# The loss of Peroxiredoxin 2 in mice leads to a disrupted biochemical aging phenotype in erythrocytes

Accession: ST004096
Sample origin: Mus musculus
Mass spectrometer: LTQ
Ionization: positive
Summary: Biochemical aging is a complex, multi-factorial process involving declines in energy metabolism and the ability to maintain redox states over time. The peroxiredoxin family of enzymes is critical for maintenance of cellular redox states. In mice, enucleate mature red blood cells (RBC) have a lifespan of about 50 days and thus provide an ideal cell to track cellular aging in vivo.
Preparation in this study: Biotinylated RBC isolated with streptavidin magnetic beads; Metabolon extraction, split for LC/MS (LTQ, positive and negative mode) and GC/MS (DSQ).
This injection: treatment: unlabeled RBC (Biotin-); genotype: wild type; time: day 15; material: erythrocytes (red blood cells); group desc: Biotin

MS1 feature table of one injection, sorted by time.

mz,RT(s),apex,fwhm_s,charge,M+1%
458.1,323,5.7e4,2,-,-
287.2,323,5.4e4,4,-,-
173.1,323,5.0e4,14,-,-
476.3,323,4.7e4,3,-,-
293.2,323,3.6e4,6,-,-
533.5,323,3.1e4,8,-,-
206.2,323,2.5e4,8,-,-
347.2,323,2.4e4,6,-,-
796.7,323,2.3e4,4,-,-
833.3,323,2.3e4,4,-,-
717.3,323,2.2e4,9,-,-
820.6,323,1.9e4,8,-,-
701.5,323,1.9e4,2,-,-
282.2,323,1.9e4,14,-,-
608.1,323,1.7e4,3,-,-
334.4,323,1.7e4,4,-,-
201.0,323,5.2e4,15,-,-
790.5,323,5.2e4,4,-,-
742.5,323,5.1e4,9,-,-
299.2,323,5.0e4,13,-,-
166.1,323,4.3e4,21,-,-
463.5,323,3.8e4,3,-,-
467.4,323,3.2e4,4,-,-
518.4,323,1.7e4,6,-,-
614.2,323,1.6e4,9,-,-
737.1,323,1.6e4,3,-,-
620.4,323,1.3e4,2,-,-
628.3,323,1.3e4,4,-,-
577.4,323,1.2e4,8,-,-
147.2,323,3.8e4,19,-,-
718.0,323,3.7e4,4,-,-
726.2,323,3.1e4,4,-,-
268.2,323,2.8e4,12,-,-
623.3,323,2.2e4,10,-,-
864.5,323,1.8e4,5,-,-
231.2,323,1.6e4,7,-,-
192.2,323,1.5e4,6,-,-
677.4,323,1.4e4,4,-,-
573.5,323,1.3e4,6,-,-
660.4,323,1.1e4,3,-,-
